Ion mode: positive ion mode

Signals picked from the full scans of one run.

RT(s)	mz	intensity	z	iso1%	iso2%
878	466.432	1.5e1	-	-	-
878	484.508	6.7e0	-	-	-
878	508.486	1.5e1	-	-	-
878	522.508	1.4e1	-	-	-
878	611.659	8.1e0	-	-	-
878	171.153	6.1e0	-	-	-
878	178.991	6.1e0	-	-	-
879	448.250	1.7e1	-	-	-
879	284.914	2.1e1	-	-	-
879	520.496	1.7e1	-	-	-
879	102.130	9.7e0	-	-	-
879	295.903	7.1e0	-	-	-
880	576.552	2.0e1	-	-	-
880	534.507	1.2e1	-	-	-
880	560.505	1.0e1	-	-	-
880	368.620	6.1e0	-	-	-
880	609.630	6.1e0	-	-	-
880	659.296	2.6e1	-	-	-
880	510.502	1.3e1	-	-	-
880	535.501	8.1e0	-	-	-
880	555.565	6.1e0	-	-	-
881	140.998	4.3e1	-	-	-
881	101.074	2.4e1	-	-	-
881	391.306	7.1e0	-	-	-
881	482.466	1.5e1	-	-	-
881	102.127	1.3e1	-	-	-
881	638.674	1.2e1	-	-	-
882	142.991	1.7e1	-	-	-
882	524.521	1.1e1	-	-	-
882	483.267	1.1e1	-	-	-
882	284.918	2.8e1	-	-	-
882	165.992	1.7e1	-	-	-
883	270.103	2.6e1	2	38	-
883	554.559	1.1e1	-	-	-
883	102.505	5.8e0	-	-	-
883	688.670	5.6e0	-	-	-
883	466.263	2.9e1	-	-	-
883	480.463	1.8e1	-	-	-
884	506.469	1.9e1	-	-	-
884	137.971	9.0e0	-	-	-
885	630.609	1.7e1	-	-	-
885	644.616	1.5e1	-	-	-
885	285.913	1.1e1	-	-	-
885	650.658	1.0e1	-	-	-
885	548.525	2.1e1	-	-	-
885	582.601	1.8e1	-	-	-
885	188.982	7.1e0	-	-	-
886	602.570	1.5e1	-	-	-
886	653.663	6.1e0	-	-	-
886	223.991	3.1e1	-	-	-
886	244.891	1.4e1	-	-	-
886	493.447	8.1e0	-	-	-
887	508.494	1.5e1	-	-	-
887	610.634	1.2e1	-	-	-
887	621.649	1.1e1	-	-	-
887	478.442	8.5e0	-	-	-
887	270.099	2.8e1	-	-	-
887	566.563	2.2e1	-	-	-
887	550.525	1.7e1	-	-	-
887	161.978	7.1e0	-	-	-
888	311.260	2.8e1	-	-	-
888	592.587	2.3e1	-	-	-
888	568.599	2.0e1	-	-	-
888	608.612	2.0e1	-	-	-
888	520.501	2.0e1	-	-	-
888	480.455	1.6e1	-	-	-
888	646.627	1.6e1	-	-	-
888	149.025	1.4e1	-	-	-
888	113.961	1.2e1	-	-	-
888	549.525	1.2e1	-	-	-
888	563.549	1.1e1	-	-	-
888	594.604	2.1e1	-	-	-
888	494.480	1.8e1	-	-	-
888	492.460	1.4e1	-	-	-
888	470.471	1.3e1	-	-	-
888	137.965	1.0e1	-	-	-
888	125.970	1.0e1	-	-	-
888	391.811	5.1e0	-	-	-
889	245.887	3.0e1	-	-	-
889	284.917	2.9e1	-	-	-
889	271.103	1.5e1	-	-	-
889	102.088	9.5e0	-	-	-
889	670.627	8.1e0	-	-	-
889	112.091	6.1e0	-	-	-
890	558.515	1.3e1	-	-	-
890	600.548	1.2e1	-	-	-
890	563.549	1.1e1	-	-	-
890	565.574	9.1e0	-	-	-
890	182.189	8.1e0	-	-	-
890	456.464	7.1e0	-	-	-
890	505.254	4.1e1	-	-	-
890	311.266	3.3e1	-	-	-
890	552.557	2.1e1	-	-	-
890	510.509	1.8e1	-	-	-
890	606.607	1.7e1	-	-	-
890	101.011	1.5e1	-	-	-
890	504.456	1.1e1	-	-	-
890	114.074	1.1e1	-	-	-
891	702.548	7.1e0	-	-	-
891	639.634	5.7e0	-	-	-
891	282.283	3.2e1	-	-	-
891	673.622	9.1e0	-	-	-
892	636.645	1.8e1	-	-	-
892	165.997	1.7e1	-	-	-
892	532.492	1.7e1	-	-	-
892	494.463	1.6e1	-	-	-
892	576.557	1.3e1	-	-	-
892	102.134	1.1e1	-	-	-
892	686.673	9.1e0	-	-	-
892	142.993	2.9e1	-	-	-
893	588.546	1.6e1	-	-	-
893	578.565	2.3e1	1	43	-
893	270.103	2.3e1	-	-	-
893	637.307	1.9e1	-	-	-
893	244.886	1.6e1	-	-	-
893	616.570	1.6e1	-	-	-
893	112.084	1.1e1	-	-	-
893	519.466	6.1e0	-	-	-
894	138.983	2.4e1	-	-	-
894	101.967	1.4e1	-	-	-
894	108.520	8.1e0	-	-	-
894	145.956	3.1e1	-	-	-
894	158.978	1.3e1	-	-	-
894	617.595	9.1e0	-	-	-
895	520.495	1.9e1	-	-	-
895	537.528	1.5e1	-	-	-
895	117.963	1.3e1	-	-	-
895	100.960	1.0e1	-	-	-
896	566.572	2.2e1	-	-	-
896	540.563	1.4e1	-	-	-
896	495.471	8.1e0	-	-	-
896	581.597	1.5e1	-	-	-
896	607.596	1.4e1	-	-	-
896	478.445	1.1e1	-	-	-
896	676.675	1.1e1	-	-	-
897	508.495	2.4e1	-	-	-
897	492.458	2.3e1	-	-	-
897	650.665	2.1e1	-	-	-
897	590.562	1.9e1	-	-	-
897	646.620	1.9e1	-	-	-
897	271.093	1.3e1	-	-	-
897	158.965	8.8e0	-	-	-
897	564.548	2.7e1	-	-	-
897	620.610	2.2e1	-	-	-
897	480.459	1.8e1	-	-	-
897	690.709	1.3e1	-	-	-
897	642.590	1.3e1	-	-	-
897	146.982	1.3e1	-	-	-
897	603.555	1.3e1	-	-	-
897	567.562	1.3e1	-	-	-
897	561.515	7.8e0	-	-	-
898	284.914	4.1e1	-	-	-
898	293.907	8.1e0	-	-	-
898	483.467	8.1e0	-	-	-
898	548.526	2.8e1	-	-	-
898	534.512	2.4e1	-	-	-
898	562.545	1.9e1	-	-	-
898	302.986	1.6e1	-	-	-
898	687.155	9.1e0	-	-	-
899	270.098	2.3e1	-	-	-
899	636.646	2.3e1	-	-	-
899	241.885	1.9e1	-	-	-
899	466.459	1.2e1	-	-	-
899	494.820	1.1e1	-	-	-
899	188.979	9.1e0	-	-	-
899	102.507	8.1e0	-	-	-
899	505.263	4.7e1	-	-	-
899	546.507	1.9e1	-	-	-
899	518.482	1.4e1	-	-	-
899	558.508	1.0e1	-	-	-
900	314.280	1.1e1	-	-	-
900	167.990	1.1e1	-	-	-
900	111.820	8.4e0	-	-	-
900	573.533	8.0e0	-	-	-
900	201.014	6.1e0	-	-	-
900	539.199	4.1e1	-	-	-
900	622.633	2.4e1	-	-	-
900	338.344	1.9e1	-	-	-
900	183.967	1.8e1	-	-	-
900	466.277	1.7e1	-	-	-
900	551.528	1.2e1	-	-	-
901	494.473	2.6e1	-	-	-
901	582.591	2.4e1	-	-	-
901	244.894	2.3e1	-	-	-
901	554.588	2.1e1	-	-	-
901	504.462	1.6e1	-	-	-
901	559.489	9.1e0	-	-	-
901	726.683	6.1e0	-	-	-
901	245.883	4.6e1	-	-	-
901	101.074	4.3e1	-	-	-
901	510.508	2.8e1	-	-	-
901	506.474	2.2e1	-	-	-
901	574.529	2.1e1	-	-	-
901	662.666	1.8e1	-	-	-
901	588.545	1.5e1	-	-	-
901	102.510	1.3e1	-	-	-
901	111.455	9.1e0	-	-	-
901	928.264	7.1e0	-	-	-
902	156.992	1.7e1	-	-	-
902	599.627	9.1e0	-	-	-
902	505.254	4.6e1	-	-	-
902	618.606	2.3e1	-	-	-
902	604.593	2.3e1	-	-	-
902	560.524	2.2e1	-	-	-
902	485.302	2.0e1	-	-	-
902	572.522	1.6e1	-	-	-
902	224.992	1.2e1	-	-	-
903	448.263	1.7e1	-	-	-
903	656.622	1.5e1	-	-	-
903	102.095	1.1e1	-	-	-
903	490.451	8.1e0	-	-	-
903	550.538	3.5e1	1	51	-
903	256.920	2.5e1	-	-	-
903	506.483	2.1e1	-	-	-
903	449.262	1.8e1	-	-	-
903	313.907	1.8e1	-	-	-
903	586.535	1.7e1	-	-	-
903	182.192	1.1e1	-	-	-
903	456.461	8.1e0	-	-	-
904	496.484	2.8e1	-	-	-
904	578.571	2.8e1	-	-	-
904	605.592	1.8e1	-	-	-
904	593.584	1.7e1	-	-	-
904	623.639	1.4e1	-	-	-
904	716.703	1.1e1	-	-	-
904	544.200	7.1e0	-	-	-
904	538.526	3.4e1	-	-	-
904	110.019	2.8e1	-	-	-
904	594.596	2.6e1	-	-	-
904	453.794	2.1e1	-	-	-
904	136.023	1.6e1	-	-	-
904	649.645	1.5e1	-	-	-
904	154.974	1.4e1	-	-	-
904	663.648	1.1e1	-	-	-
905	141.958	4.1e1	-	-	-
905	539.193	3.4e1	-	-	-
905	117.963	2.6e1	-	-	-
905	568.558	2.2e1	-	-	-
905	604.577	2.1e1	-	-	-
905	614.565	1.6e1	-	-	-
905	715.196	1.2e1	-	-	-
905	576.552	2.7e1	-	-	-
905	271.091	1.3e1	-	-	-
906	618.607	2.5e1	-	-	-
906	564.554	2.4e1	-	-	-
906	311.270	2.3e1	-	-	-
906	638.653	2.2e1	-	-	-
906	482.460	1.5e1	-	-	-
906	449.284	1.4e1	-	-	-
906	580.576	2.5e1	-	-	-
906	504.454	1.0e1	-	-	-
906	124.966	1.0e1	-	-	-
906	505.455	7.1e0	-	-	-
907	606.601	3.2e1	-	-	-
907	548.523	3.1e1	-	-	-
907	146.984	2.4e1	-	-	-
907	286.911	2.1e1	-	-	-
907	512.520	2.1e1	-	-	-
907	183.971	1.7e1	-	-	-
907	523.499	1.7e1	-	-	-
907	509.496	1.5e1	-	-	-
907	600.554	1.3e1	-	-	-
907	124.962	1.2e1	-	-	-
907	704.710	1.2e1	-	-	-
907	589.540	1.0e1	-	-	-
907	746.578	8.1e0	-	-	-
907	594.607	2.9e1	-	-	-
907	620.619	2.7e1	-	-	-
907	485.292	2.3e1	-	-	-
907	313.904	2.1e1	-	-	-
907	102.128	1.8e1	-	-	-
907	660.651	1.7e1	-	-	-
907	511.500	1.5e1	-	-	-
908	100.956	2.3e1	-	-	-
908	602.582	2.1e1	-	-	-
908	563.534	1.9e1	-	-	-
908	532.493	1.7e1	-	-	-
908	558.506	1.3e1	-	-	-
908	137.966	1.2e1	-	-	-
908	520.487	2.6e1	-	-	-
908	494.476	2.6e1	-	-	-
908	338.346	2.0e1	-	-	-
908	113.961	1.8e1	-	-	-
909	656.599	1.9e1	-	-	-
909	619.597	1.5e1	-	-	-
909	586.552	1.5e1	-	-	-
909	145.956	4.6e1	-	-	-
909	634.626	3.4e1	-	-	-
909	660.636	2.7e1	-	-	-
910	141.963	4.7e1	-	-	-
910	636.640	2.7e1	-	-	-
910	102.505	1.6e1	-	-	-
910	688.677	1.4e1	-	-	-
910	603.571	1.2e1	-	-	-
910	284.916	3.4e1	-	-	-
910	549.523	2.2e1	-	-	-
910	125.973	1.6e1	-	-	-
910	674.657	1.5e1	-	-	-
910	182.194	1.5e1	-	-	-
911	101.509	4.7e1	-	-	-
911	550.532	3.9e1	-	-	-
911	608.626	3.2e1	-	-	-
911	111.278	7.5e0	-	-	-
911	114.518	6.1e0	-	-	-
911	142.993	3.7e1	-	-	-
911	256.921	2.1e1	-	-	-
911	530.480	8.1e0	-	-	-
911	545.484	8.1e0	-	-	-
911	554.448	6.3e0	-	-	-
911	482.825	5.1e0	-	-	-
912	522.508	3.6e1	-	-	-
912	453.787	3.0e1	-	-	-
912	628.570	2.2e1	-	-	-
912	470.488	1.2e1	-	-	-
912	512.529	2.2e1	-	-	-
912	506.275	1.3e1	-	-	-
912	302.986	1.3e1	-	-	-
913	562.528	3.9e1	-	-	-
913	592.580	3.3e1	-	-	-
913	137.967	1.8e1	-	-	-
913	654.613	1.3e1	-	-	-
913	154.969	1.3e1	-	-	-
913	716.678	9.1e0	-	-	-
913	606.591	3.2e1	-	-	-
913	114.016	2.6e1	-	-	-
913	146.983	2.4e1	-	-	-
913	241.891	2.2e1	-	-	-
913	656.615	1.3e1	-	-	-
913	927.251	1.3e1	-	-	-
913	100.113	9.1e0	-	-	-
914	138.982	3.7e1	-	-	-
914	338.352	2.5e1	-	-	-
914	630.586	1.7e1	-	-	-
914	102.128	1.6e1	-	-	-
914	586.529	1.5e1	-	-	-
915	574.530	3.2e1	-	-	-
915	494.468	2.6e1	-	-	-
915	136.025	2.1e1	-	-	-
915	314.276	1.9e1	-	-	-
915	575.545	1.7e1	-	-	-
915	521.484	1.4e1	-	-	-
915	541.210	3.9e1	1	23	-
915	578.570	3.7e1	-	-	-
915	523.517	1.8e1	-	-	-
915	498.494	1.8e1	-	-	-
915	167.989	1.4e1	-	-	-
915	673.652	1.1e1	-	-	-
916	510.511	3.0e1	-	-	-
916	532.494	2.2e1	-	-	-
916	100.960	2.1e1	-	-	-
916	537.523	1.9e1	-	-	-
916	677.700	1.2e1	-	-	-
916	185.990	1.1e1	-	-	-
916	524.519	4.5e1	1	40	-
916	165.991	3.5e1	-	-	-
916	595.602	2.1e1	-	-	-
916	480.448	1.9e1	-	-	-
916	563.528	1.8e1	-	-	-
916	244.886	1.7e1	-	-	-
916	112.964	1.2e1	-	-	-
917	538.536	3.9e1	-	-	-
917	636.643	3.3e1	-	-	-
917	560.521	2.4e1	-	-	-
917	485.299	2.3e1	-	-	-
917	102.124	1.8e1	-	-	-
917	518.479	1.8e1	-	-	-
917	609.624	1.7e1	-	-	-
917	666.691	1.6e1	-	-	-
917	621.614	1.7e1	-	-	-
917	535.506	1.6e1	-	-	-
918	582.599	3.3e1	-	-	-
918	496.497	2.4e1	-	-	-
918	506.468	2.2e1	-	-	-
918	674.657	1.9e1	-	-	-
918	215.120	9.1e0	-	-	-
918	663.669	9.1e0	-	-	-
918	566.562	4.4e1	1	37	-
918	548.520	3.9e1	-	-	-
918	540.558	3.4e1	-	-	-
918	594.293	1.8e1	-	-	-
918	688.673	1.5e1	-	-	-
918	113.522	1.4e1	-	-	-
919	648.647	3.9e1	-	-	-
919	676.670	2.1e1	-	-	-
919	658.615	2.1e1	-	-	-
919	581.596	1.9e1	-	-	-
919	504.461	1.7e1	-	-	-
919	495.478	1.6e1	-	-	-
919	101.010	4.3e1	-	-	-
919	117.965	2.6e1	-	-	-
919	664.671	2.3e1	-	-	-
919	551.541	2.1e1	-	-	-
919	547.506	1.3e1	-	-	-
919	679.683	1.2e1	-	-	-
919	448.249	9.1e0	-	-	-
919	102.014	8.4e0	-	-	-
920	256.916	2.2e1	-	-	-
920	137.969	1.7e1	-	-	-
920	100.963	1.6e1	-	-	-
920	493.458	1.3e1	-	-	-
